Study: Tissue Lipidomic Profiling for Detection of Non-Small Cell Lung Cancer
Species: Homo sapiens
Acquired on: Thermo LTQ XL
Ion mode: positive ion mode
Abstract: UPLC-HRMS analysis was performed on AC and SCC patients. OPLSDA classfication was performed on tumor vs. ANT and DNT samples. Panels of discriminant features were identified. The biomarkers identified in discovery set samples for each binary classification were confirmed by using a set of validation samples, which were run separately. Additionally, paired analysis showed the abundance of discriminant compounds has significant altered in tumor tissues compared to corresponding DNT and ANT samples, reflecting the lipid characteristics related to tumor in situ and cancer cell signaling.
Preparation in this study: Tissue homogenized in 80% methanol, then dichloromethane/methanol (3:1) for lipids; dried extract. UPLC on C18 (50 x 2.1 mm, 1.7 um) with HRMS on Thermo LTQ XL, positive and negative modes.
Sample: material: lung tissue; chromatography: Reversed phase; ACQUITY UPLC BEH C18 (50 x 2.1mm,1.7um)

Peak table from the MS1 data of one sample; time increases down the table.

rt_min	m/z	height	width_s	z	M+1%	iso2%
1.73	228.1957	2.6e6	37	1	14	-
1.73	296.2945	1.9e6	25	1	24	-
1.73	347.3152	9.0e5	14	-	-	-
1.73	521.4201	6.7e5	10	-	-	-
1.73	529.5303	5.4e5	10	-	-	-
1.73	557.4135	5.0e5	20	-	-	-
1.73	820.4957	4.9e5	14	-	-	-
1.77	491.3735	9.1e5	9	-	-	-
1.77	532.4362	5.1e5	11	-	-	-
1.80	538.3864	4.1e6	14	1	36	-
1.80	947.6451	3.5e6	9	1	54	-
1.80	439.3180	2.6e6	14	1	30	-
1.80	568.4270	2.5e6	16	1	55	12
1.80	270.2788	1.2e6	14	-	-	-
1.80	989.6902	1.1e6	9	1	69	-
1.80	580.3603	8.1e5	25	1	44	-
1.80	340.3937	8.1e5	11	-	-	-
1.80	565.4037	7.5e5	10	-	-	-
1.80	469.3889	6.4e5	14	-	-	-
1.80	732.4804	5.9e5	9	-	-	-
1.80	680.8058	5.7e5	10	-	-	-
1.80	1033.7544	5.2e5	7	-	-	-
1.80	569.3285	5.1e5	7	-	-	-
1.83	931.6502	4.6e6	10	1	63	-
1.83	488.3108	4.1e6	15	1	24	-
1.83	554.3450	2.2e6	14	1	33	-
1.83	532.3736	1.3e6	12	1	33	-
1.83	468.4039	1.2e6	24	1	39	-
1.83	551.4246	7.8e5	9	1	35	-
1.83	388.2879	5.7e5	14	-	-	-
1.83	142.0263	5.0e5	56	-	-	-
1.85	536.4072	2.9e6	12	1	37	-
1.85	116.5805	6.1e5	10	-	-	-
1.85	832.6338	6.0e5	10	1	73	-
1.85	920.6871	5.3e5	9	-	-	-
1.85	848.5622	5.3e5	57	-	-	-
1.85	560.4075	5.0e5	8	-	-	-
1.87	688.3691	1.5e6	12	1	58	-
1.87	703.5380	9.4e5	12	1	38	-
1.87	567.4186	8.8e5	13	-	-	-
1.87	549.4095	7.8e5	10	1	44	-
1.87	665.7959	6.6e5	15	3	98	-
1.87	828.5378	6.4e5	41	-	-	-
1.87	412.4261	6.0e5	46	-	-	-
1.87	949.6551	5.9e5	14	-	-	-
1.87	876.6610	5.6e5	12	1	64	-
1.87	158.1175	5.1e5	99	-	-	-
1.87	298.1871	4.6e5	45	-	-	-
1.87	786.5259	4.6e5	14	-	-	-
1.89	334.3101	6.5e6	16	1	25	-
1.89	492.3445	2.6e6	13	1	33	-
1.89	933.6629	1.6e6	12	1	40	-
1.89	678.4699	1.5e6	21	1	41	-
1.89	923.6382	9.0e5	13	2	106	-
1.89	945.6512	6.2e5	10	2	135	-
1.89	566.4096	5.2e5	19	-	-	-
1.89	504.2848	4.7e5	12	-	-	-
1.93	607.0948	1.6e6	16	3	63	-
1.93	636.4455	1.2e6	9	3	97	-
1.93	490.3271	9.6e5	14	1	31	-
1.93	584.4282	8.5e5	11	1	38	-
1.93	651.1210	6.4e5	12	3	78	-
1.93	788.6088	5.5e5	11	1	47	-
1.93	810.5490	4.9e5	13	-	-	-
1.96	482.4202	7.3e6	17	1	32	6
1.96	562.4226	2.6e6	16	1	45	-
1.96	602.4627	2.3e6	12	1	41	-
1.96	577.7439	1.9e6	10	3	75	-
1.96	879.6120	1.6e6	12	2	65	-
1.96	592.4190	1.5e6	11	3	89	-
1.96	901.6249	1.1e6	12	2	88	-
1.96	621.7701	8.1e5	13	3	113	-
1.96	546.4362	6.3e5	13	1	44	-
1.96	744.5835	6.2e5	11	1	47	-
1.99	857.6002	1.8e6	12	2	81	-
1.99	409.3308	1.3e6	13	-	-	-
2.01	813.5737	2.5e6	11	2	93	-
2.01	835.5856	2.3e6	11	2	88	-
2.01	563.0684	1.6e6	8	3	119	-
2.01	815.0776	4.7e5	7	-	-	-
2.03	548.3937	1.6e6	9	3	103	-
2.03	700.5568	7.0e5	9	1	43	-
2.03	429.4047	7.0e5	12	-	-	-
2.05	328.3208	5.9e6	11	1	23	-
2.05	426.4666	1.8e6	14	1	35	-
2.05	371.1010	1.3e6	8	1	35	-
2.05	656.5304	7.3e5	9	1	33	-
2.05	445.1199	6.6e5	6	-	-	-
2.05	223.0633	6.0e5	12	-	-	-
2.05	620.4285	5.5e5	19	-	-	-
2.07	791.5601	3.6e6	13	2	75	-
2.07	769.5464	3.3e6	13	2	84	-
2.07	125.9863	6.4e5	128	-	-	-
2.07	227.0701	6.0e5	106	-	-	-
2.07	431.3130	5.9e5	18	-	-	-
2.09	533.7180	1.5e6	11	3	83	-
2.09	519.0425	1.1e6	13	3	80	-
2.09	518.3604	1.0e6	17	-	-	-
2.09	847.5514	6.7e5	54	-	-	-
2.09	419.3518	4.7e5	16	-	-	-
